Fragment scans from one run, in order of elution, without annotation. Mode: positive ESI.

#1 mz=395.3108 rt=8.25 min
79.0554/10
89.0605/8
116.0826/6
132.0797/7
137.1327/13
161.1283/6
205.1854/6
225.0125/5
243.1610/6
265.2090/8
308.8520/9
325.2855/6
376.1638/5
393.2703/8
393.3091/17
393.3607/13
395.3076/100

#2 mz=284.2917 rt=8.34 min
102.0914/9
240.2636/4
284.2923/100

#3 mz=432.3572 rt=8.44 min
79.0529/10
81.0708/16
98.9841/55
109.1020/53
110.1013/8
151.0767/16
152.0810/13
164.0835/21
166.0997/9
173.0168/10
177.0874/15
180.9816/8
186.2175/10
188.0883/8
189.0885/24
191.1068/100
191.1833/9
193.0955/10
197.0064/11
203.1083/28
283.2663/10
311.3065/8
325.3101/11
412.3399/8
412.3757/20
414.3547/10
415.3645/9
432.3627/69

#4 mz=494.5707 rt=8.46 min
89.0575/10
98.9832/17
111.1002/5
168.1103/7
171.1343/7
173.0260/10
177.1095/6
211.1474/5
215.0569/9
227.2140/8
228.1863/5
234.1473/9
235.9670/8
247.2391/7
255.2216/10
263.1152/7
278.1340/5
283.1734/15
312.2985/5
314.3119/6
326.3150/10
419.2268/5
436.3335/5
447.4035/7
468.8255/7
491.9696/6
492.5627/10
494.5639/100

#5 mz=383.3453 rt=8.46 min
87.0418/56
89.0574/51
119.0804/54
144.9590/54
153.1267/73
173.0931/68
173.9975/61
199.1256/46
202.2143/95
205.1754/61
212.2051/44
263.2337/41
289.0669/56
321.3157/56
338.3369/100
339.3208/63
339.3485/46
381.2395/81
381.3094/93

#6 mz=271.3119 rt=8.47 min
190.1085/55
220.8850/48
231.1441/100
249.0523/97

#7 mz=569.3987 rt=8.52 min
76.0750/2
81.0307/11
81.0670/3
101.0947/4
115.1116/14
117.0897/8
133.0847/3
169.0968/3
173.1545/13
185.1330/4
199.1696/3
211.1490/2
214.1528/6
227.1995/4
228.2075/2
231.1957/10
241.2015/2
269.7252/3
272.1964/4
283.2742/3
300.7031/2
375.0339/2
395.2878/2
476.3614/5
566.5986/2
567.4337/6
567.4909/2
569.4044/100

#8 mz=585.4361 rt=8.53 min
89.0581/3
121.0998/5
123.1197/2
131.0332/2
134.0919/3
151.1532/2
175.1310/3
179.1767/4
181.1578/2
193.1134/3
199.1316/14
200.1358/3
227.2029/5
255.2325/3
264.1834/2
266.1701/3
283.2620/5
284.2567/5
345.3494/8
405.3797/2
450.4082/2
465.4059/3
582.4084/20
582.9037/7
583.4135/27
583.5181/3
583.8527/2
585.4302/100

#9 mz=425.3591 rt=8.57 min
87.0429/5
89.0621/4
137.0551/3
141.0833/4
144.0924/3
146.0919/5
149.0939/3
197.1519/3
198.9891/2
213.1622/5
224.1345/2
261.2602/2
280.2454/3
309.1988/3
311.2936/3
336.3478/5
367.3260/2
382.3702/4
384.7379/3
405.3669/5
423.3165/5
423.3456/4
425.3631/100

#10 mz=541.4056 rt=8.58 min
81.0376/2
87.0431/7
117.0891/2
131.0864/2
142.0247/3
157.1193/2
165.0960/3
188.1306/3
203.1267/2
259.1481/3
268.9755/2
282.2875/3
283.2756/6
284.2927/2
299.0625/2
300.2926/2
307.2645/2
311.2945/3
312.3094/3
371.2251/2
481.3122/2
523.4191/3
533.1437/2
538.4164/3
538.4651/4
539.3860/3
539.5427/2
541.4086/100

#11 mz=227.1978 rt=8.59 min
87.1088/7
187.0988/7
191.1694/7
225.1350/5
227.1995/100

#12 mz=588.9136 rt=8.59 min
87.0410/5
117.0886/11
133.0821/3
171.1402/5
175.1314/10
177.1566/3
189.1367/4
199.1672/7
215.1307/3
227.2000/100
228.2059/16
229.2052/4
249.1383/5
255.2310/8
256.2332/4
266.2852/3
303.1719/3
310.3077/6
311.3010/7
339.3210/3
371.2150/3
466.4012/3
585.4363/32
585.9032/13
586.4377/25
586.9185/4

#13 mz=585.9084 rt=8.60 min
81.0732/5
95.0873/7
115.1128/9
117.0861/11
131.0975/7
133.0825/8
171.1365/4
183.1747/13
199.1280/8
199.1678/21
221.1364/6
221.2301/6
227.1990/100
228.2035/18
233.1811/10
250.1400/5
255.2294/6
256.2288/9
283.2607/11
345.3524/11
352.2469/6
385.3810/6
405.3617/8
465.3881/6
526.4163/7
583.3749/7
583.4106/7
585.9117/14

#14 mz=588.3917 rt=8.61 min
86.0588/5
87.0418/5
109.1026/3
115.1116/7
117.0915/5
118.0935/4
119.0849/5
133.0854/3
158.1110/3
173.1485/5
175.1287/5
177.1106/5
183.1750/8
199.1401/3
199.1626/4
227.2003/100
228.2037/25
230.1603/3
255.2335/7
311.2971/9
345.3505/4
525.4168/5
577.8964/5
585.4319/20
585.9075/12
586.4313/12
588.3879/65

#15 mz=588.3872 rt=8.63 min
81.0689/4
86.0598/4
95.0833/4
115.1079/6
117.0552/5
117.0915/17
133.0855/7
171.1338/5
173.1591/4
175.0638/5
175.1358/5
183.1706/7
203.1640/7
227.1996/100
228.2030/17
233.1760/9
255.2351/12
283.2583/5
311.2961/11
334.2511/5
346.3633/4
366.2713/4
367.2624/4
465.3949/4
585.4395/15
585.9130/11
586.4233/14
588.3864/93

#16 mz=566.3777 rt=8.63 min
81.0312/5
89.0561/6
133.0846/4
172.1186/3
177.1118/9
193.1418/3
199.1733/7
227.1996/98
228.2055/16
229.2068/6
255.2292/6
282.2827/5
283.2733/4
284.2645/3
309.2831/4
309.3305/4
310.3104/12
311.2984/4
312.3110/3
366.3009/4
449.3711/3
517.9841/3
545.4761/4
549.4600/4
563.9006/3
566.3719/100

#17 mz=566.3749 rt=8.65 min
81.0699/4
83.0875/3
89.0587/7
99.1182/4
117.0875/7
133.0829/11
165.0910/3
175.1299/3
177.1112/6
183.1695/5
198.0820/4
199.1276/7
199.1696/12
216.1430/3
227.1994/71
228.2019/7
229.2050/7
233.1705/3
282.2801/10
283.2684/10
309.2867/10
310.3125/4
311.2910/9
312.3051/4
509.3383/3
563.8971/6
564.3961/5
566.3706/100

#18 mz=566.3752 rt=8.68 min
89.0622/4
97.1046/6
117.0911/5
142.1675/3
175.1466/4
181.1519/3
188.1083/4
206.8805/3
227.1979/49
228.2013/8
265.1364/4
282.2706/4
283.2622/5
284.2693/6
291.7192/3
292.2221/3
309.2747/4
310.3025/9
349.2644/5
377.2177/3
387.3979/3
452.3049/3
476.3718/3
563.2861/5
563.3818/7
563.8957/8
564.3938/10
566.3750/100

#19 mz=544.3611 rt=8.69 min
87.0450/16
89.0590/6
109.0988/6
116.1161/6
117.0758/5
117.0906/22
133.0852/12
162.0719/7
171.1378/8
175.1306/8
199.1693/19
203.1301/6
217.1370/6
219.1639/8
225.0409/6
227.2012/75
228.2046/28
233.1771/5
234.1558/9
255.2329/15
261.2090/6
283.2635/15
287.2436/6
311.2979/8
345.3373/6
525.3723/6
541.4118/8
544.3581/100

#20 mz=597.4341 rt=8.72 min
339.3241/1
597.4343/100

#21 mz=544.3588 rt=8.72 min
81.0288/6
89.0633/6
99.0774/6
111.1138/6
115.0760/6
117.0932/10
142.0841/5
147.1188/5
149.1288/5
160.0754/9
171.1367/6
186.1258/7
214.1412/7
216.0702/6
226.9799/6
227.1992/52
239.0789/6
301.2124/6
311.2948/13
320.7468/8
429.3615/6
496.8353/9
541.4041/9
541.5408/6
541.8760/9
542.3669/5
542.4102/8
544.3625/100

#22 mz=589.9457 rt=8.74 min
87.0452/7
99.0788/6
115.1096/14
117.0732/4
117.0918/26
171.1388/44
173.1527/11
175.1316/6
197.0822/5
199.1686/59
200.1701/7
227.2000/100
228.2062/11
233.1736/6
249.1366/3
255.2303/53
256.2351/9
291.2143/7
310.2983/3
311.2896/5
352.2526/3
366.2660/4
586.4393/7

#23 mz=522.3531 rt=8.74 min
81.0644/10
98.9859/13
125.1315/9
133.0877/25
135.1152/6
147.1142/7
154.0925/9
159.1156/6
183.1807/9
227.2003/69
228.2032/12
240.1500/6
255.2242/8
269.2365/7
284.2661/22
299.0626/6
304.0951/7
333.2678/7
343.3983/6
345.3438/6
386.3797/10
405.3737/7
407.2618/7
414.3983/7
442.2993/7
447.3351/6
520.4001/6
522.3456/100

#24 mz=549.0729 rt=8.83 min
99.0798/14
117.0870/100
120.1163/14
137.1080/14
142.1655/21
143.1200/12
146.1114/30
166.0949/15
171.1366/54
173.1091/11
175.1308/66
198.0123/11
199.1684/46
204.1583/18
214.2219/12
227.2015/82
233.1743/53
239.1797/12
255.2251/84
264.2728/13
291.2118/27
311.2921/47
328.2928/17
336.3080/14
447.3672/11
473.2824/14
504.2900/14
547.3470/27

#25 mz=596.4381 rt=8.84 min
86.0607/63
87.0459/49
99.0817/22
101.0939/45
102.0771/25
117.0520/52
117.0901/80
144.0997/44
147.1102/24
160.1216/31
172.9272/25
175.1320/39
177.1142/23
189.1437/27
202.1452/26
227.2031/100
228.2001/26
233.1806/45
234.1740/29
255.2296/35
277.2118/23
310.3160/44
311.3039/33
359.2830/23
383.3311/26
477.4734/23
593.4866/24
593.5977/24

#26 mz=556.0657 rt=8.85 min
81.0312/9
87.0395/8
95.0863/3
117.0889/21
124.0884/8
133.0822/5
135.1228/5
149.0987/3
186.1169/5
199.1695/4
215.1430/7
221.1594/4
227.2007/6
233.1747/9
244.1081/4
244.1684/9
262.1980/4
279.2310/4
283.2731/4
287.1054/4
291.2139/5
327.1998/4
371.2678/4
422.2485/4
553.4077/100
553.5780/4
554.1426/3
554.4119/32

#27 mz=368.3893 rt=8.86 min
88.0733/3
106.0775/4
117.0901/6
169.0798/6
184.0719/4
200.1955/5
201.1200/5
202.2011/4
229.0008/4
242.2499/3
256.2183/4
256.2606/5
257.2582/3
268.9747/6
269.1544/3
283.0328/3
284.3002/4
295.7456/3
355.0739/8
366.3233/3
368.3896/100

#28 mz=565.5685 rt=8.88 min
81.0290/7
81.0680/8
91.0111/9
99.0798/10
115.0760/5
117.0888/5
137.8674/5
166.0984/5
175.1318/17
186.1224/15
221.1355/5
279.2305/7
281.3040/11
282.2774/91
282.3373/6
283.2834/36
299.3023/21
309.2784/8
309.3252/12
310.3067/100
311.3102/20
327.3376/6
328.3354/9
448.1754/5
467.8136/7
563.3317/9
563.3806/12
565.5748/76

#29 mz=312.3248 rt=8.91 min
97.0995/5
123.1154/9
131.0863/7
195.1175/6
203.1401/6
270.2847/10
271.2849/6
294.3082/5
312.3227/100

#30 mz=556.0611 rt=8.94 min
89.0636/11
97.0995/12
99.0793/28
115.0734/16
117.0913/100
124.0882/27
133.8263/13
138.0629/12
146.1110/14
165.1652/16
175.1348/25
177.1121/13
186.1243/22
200.1178/14
219.1948/12
227.1995/26
233.1722/24
261.1676/9
273.2090/13
291.2095/17
298.2289/11
389.2682/12
435.3948/11
487.3919/11
536.4964/12
554.3824/15
554.4199/15
554.5372/11

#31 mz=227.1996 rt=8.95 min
184.2055/9
223.9722/9
227.2023/100

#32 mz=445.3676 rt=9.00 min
83.0837/25
121.1055/17
135.1146/24
137.0573/17
138.0460/11
139.0754/51
140.1549/18
149.1315/24
151.0772/11
167.0719/11
168.0773/11
192.1772/10
193.0845/17
218.1311/13
221.1128/14
227.2002/15
228.2023/11
229.1549/11
291.1902/10
298.2500/11
307.2929/17
319.2310/12
367.1249/10
371.2262/10
399.2385/15
427.3526/20
443.3320/57
445.3628/100

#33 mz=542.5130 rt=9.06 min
87.0425/12
118.0943/10
165.0930/9
179.1751/10
191.1273/12
240.2839/9
254.2452/19
256.2635/18
270.2805/49
272.2669/13
274.2531/9
282.2762/11
283.2876/16
288.2873/14
297.2596/11
300.2469/11
406.3485/14
465.4878/11
506.5029/12
524.4563/12
524.4984/80
525.4032/11
525.5065/23
526.5069/11
539.4213/13
540.4179/9
540.5447/10
542.5056/100

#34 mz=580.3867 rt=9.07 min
97.1007/9
117.0907/8
133.0826/10
138.1339/5
143.0800/5
163.1254/5
171.1365/8
186.1154/5
227.1972/8
228.1959/8
228.8936/5
234.0044/5
243.1643/6
244.1688/5
255.2336/25
271.1543/5
273.1747/9
282.2802/11
296.2334/5
299.2539/7
331.7266/5
409.7625/5
535.5261/6
536.4084/5
555.3829/8
559.4608/4
580.3893/100

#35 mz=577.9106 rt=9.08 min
81.0306/29
101.0976/13
117.0912/100
137.1048/18
146.1171/16
158.1272/14
175.1307/75
204.1523/12
215.1371/15
227.1980/26
233.0039/12
233.1727/29
249.1385/19
250.1430/12
255.2295/41
267.1626/12
273.1875/32
281.2979/12
282.2816/20
302.1950/12
307.3084/13
311.7006/13
320.2300/12
324.2830/13
444.2970/15
508.1877/12
545.3628/13
575.4211/31

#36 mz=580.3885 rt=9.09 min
97.1026/7
117.0895/7
175.1417/9
177.1105/7
186.1241/18
199.1648/8
215.1497/6
227.2041/14
228.2056/12
233.1769/15
255.2295/45
256.1658/6
256.2349/18
273.1843/12
279.2347/8
283.2642/15
295.2276/12
310.3071/7
324.2921/9
332.2325/7
373.4023/8
559.3565/8
565.5060/11
577.4840/12
577.8966/10
578.3981/14
578.5064/8
580.3889/100

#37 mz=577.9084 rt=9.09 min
81.0303/42
89.0572/13
101.0969/19
108.0881/25
115.0673/17
117.0896/100
134.1110/13
175.1334/58
176.1404/15
186.1293/18
199.1707/27
227.2000/72
233.1725/51
244.1736/17
255.2307/83
256.2304/21
260.1771/17
278.2231/14
295.2261/27
310.3025/14
311.2855/15
329.3256/15
360.2564/15
430.3011/14
487.3277/26
575.3629/37
575.4127/20
577.9034/29

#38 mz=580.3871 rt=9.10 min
87.0441/9
103.0717/4
109.1064/6
117.0892/11
157.1187/5
161.1337/4
171.1378/6
215.1459/8
227.1986/32
228.2007/6
241.8852/4
255.1951/8
255.2293/19
273.1673/5
277.2153/7
278.2190/4
282.2751/6
293.2083/4
295.2300/6
339.2812/5
401.2379/4
429.2783/4
438.3074/5
520.4677/4
535.5157/4
577.3864/5
577.9130/4
580.3875/100

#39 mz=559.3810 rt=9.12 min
87.0457/10
89.0568/10
103.1088/9
124.0867/53
191.1788/8
225.0651/9
225.1661/23
227.2015/20
255.2346/34
256.2421/8
262.2483/10
283.2683/8
310.3048/9
367.7296/9
389.0887/9
437.3221/9
457.2865/9
474.0504/8
503.3236/18
504.3382/8
539.2612/9
542.5063/13
543.5114/11
556.3754/8
556.4523/16
556.8934/8
557.3885/9
559.3807/100

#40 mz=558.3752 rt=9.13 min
124.0846/33
161.1292/8
165.1561/12
210.1154/10
221.1407/9
221.1904/10
227.2001/35
228.2021/12
237.2193/24
243.1603/10
255.2311/19
256.2686/9
265.2613/9
283.2604/17
293.1989/10
293.7053/10
345.2144/9
448.1673/9
454.7294/10
473.2808/8
499.3169/9
520.4908/11
537.3591/11
543.5189/10
547.8831/8
555.4285/10
556.3618/9
558.3706/100

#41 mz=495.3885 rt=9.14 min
85.1068/6
86.0966/4
87.0445/3
97.0974/3
98.9554/5
98.9833/100
116.9936/16
141.1205/4
155.0235/6
191.0842/3
214.1859/3
255.2327/7
267.1721/11
283.1777/7
283.2609/4
311.1689/7
393.3218/4
435.3569/17
436.3650/10
457.3393/10
493.2252/5
493.5558/4

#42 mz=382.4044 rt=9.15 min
121.0993/9
142.9787/12
159.0896/11
160.1051/19
173.1055/30
177.1113/9
188.1179/13
195.1189/20
201.1359/13
226.2178/13
230.1708/12
239.0700/16
247.0922/9
310.2976/10
328.3230/28
338.3409/21
380.2777/9
380.3340/9
382.4055/100

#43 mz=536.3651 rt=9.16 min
87.0421/8
121.0876/12
133.0854/15
180.9000/11
198.9063/28
225.0489/20
227.1354/9
227.1944/18
228.2070/16
233.1696/12
251.2551/9
255.2331/10
262.2495/10
267.1876/13
267.2845/8
281.2980/11
282.2785/100
283.2565/12
283.2809/20
284.2533/9
294.2434/8
299.0650/18
299.3079/18
312.3037/8
476.3213/12
524.3038/9
534.4247/12
536.3643/60

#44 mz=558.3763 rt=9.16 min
90.0577/11
111.1182/10
121.1017/10
122.1068/18
124.0873/65
136.1252/11
137.1086/17
139.1097/10
141.1259/12
165.1589/11
177.1125/16
212.2101/11
227.2036/21
248.1610/10
255.2019/22
262.2529/17
269.2841/10
273.2383/12
305.2515/14
323.2802/12
340.2406/13
368.3691/13
388.3471/11
469.3081/10
532.3550/10
556.4532/13
556.8287/13
558.3737/100

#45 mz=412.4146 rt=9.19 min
82.0699/7
83.0486/10
83.0864/6
97.1013/9
111.1173/9
135.0714/6
135.1192/6
151.0535/6
151.0750/5
165.1588/8
177.0996/8
187.1470/7
203.1756/6
206.1962/7
213.1671/5
228.1765/6
255.1712/7
284.2499/8
339.2691/8
394.4065/8
396.3700/5
410.2881/7
410.3431/6
410.3840/11
410.4136/8
412.4174/100

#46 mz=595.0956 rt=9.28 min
81.0332/33
87.0431/9
89.0614/11
91.0785/10
117.0903/70
126.0005/9
175.1304/100
176.1349/14
195.1537/9
221.1531/10
224.1457/12
227.1955/11
233.1330/10
233.1701/34
236.1444/11
244.1572/16
244.1785/13
262.2026/9
273.6942/15
291.2162/16
299.0555/10
310.3112/38
311.3138/13
327.3391/12
407.2939/10
552.5008/10
578.5553/12
593.4107/9

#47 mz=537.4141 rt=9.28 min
87.0454/6
117.0709/3
141.1279/4
167.0510/4
169.0818/4
182.0280/6
198.9022/3
212.2344/3
228.2105/5
256.2690/3
264.2668/4
265.2810/5
281.3047/4
282.2804/25
283.2867/17
299.3067/12
300.3052/5
309.1260/4
313.3093/3
363.0227/3
396.0831/4
420.4029/5
520.5172/4
534.4878/5
535.2786/6
535.3885/6
535.4612/5
537.4120/100

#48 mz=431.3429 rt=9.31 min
85.0989/4
95.0818/4
98.9833/100
109.1061/4
111.1162/7
116.9954/8
123.1129/6
135.0824/6
137.0933/5
151.0760/5
163.1102/9
165.0598/5
165.0913/54
165.1586/4
166.0916/5
177.0911/9
178.0529/4
189.0845/4
193.0842/5
204.1097/5
207.1003/4
219.1384/4
289.1974/4
303.2318/6
317.2469/4
402.3570/4
429.2938/10
429.3750/78

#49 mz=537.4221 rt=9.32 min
160.0734/10
185.1335/10
198.9052/20
207.0334/11
219.2030/13
223.0592/17
227.1802/12
254.2425/15
255.2278/15
256.2610/21
262.2453/15
263.0415/11
263.2392/10
267.1757/11
281.2902/24
282.2788/100
283.2715/18
299.3098/37
325.8747/17
354.2382/13
372.0950/10
415.2358/10
475.2907/10
500.4734/11
521.2412/10
535.2450/10
535.3210/13
535.3558/25

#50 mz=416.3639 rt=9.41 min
101.0990/3
119.0824/3
123.0765/3
123.1178/4
135.1135/3
150.0655/10
151.0746/91
152.0794/12
156.9673/3
159.0819/4
163.0785/3
164.0837/3
165.0873/4
165.1328/3
177.0878/13
179.1169/3
191.1079/10
205.1233/13
215.1644/3
289.2046/3
359.3075/3
414.3800/3
416.3651/100

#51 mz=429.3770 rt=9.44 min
83.0845/4
85.1022/3
97.0996/5
98.0713/3
114.1378/3
149.0951/5
157.1039/3
161.0990/3
163.1100/19
165.0915/74
165.1715/3
166.0963/10
167.0722/13
176.0770/5
177.0908/17
189.0977/3
191.1031/7
202.1171/3
205.1194/9
206.1240/7
219.1342/5
232.1686/3
233.1554/6
289.2167/5
303.2234/3
373.2970/4
427.3020/16
429.3710/100

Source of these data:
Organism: Homo sapiens
Instrument: maXis
Study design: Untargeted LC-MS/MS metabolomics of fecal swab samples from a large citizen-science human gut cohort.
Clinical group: healthy
Material: feces
Extract: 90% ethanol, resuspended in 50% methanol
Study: AmericanGut3K dataset
Tags: Fecal
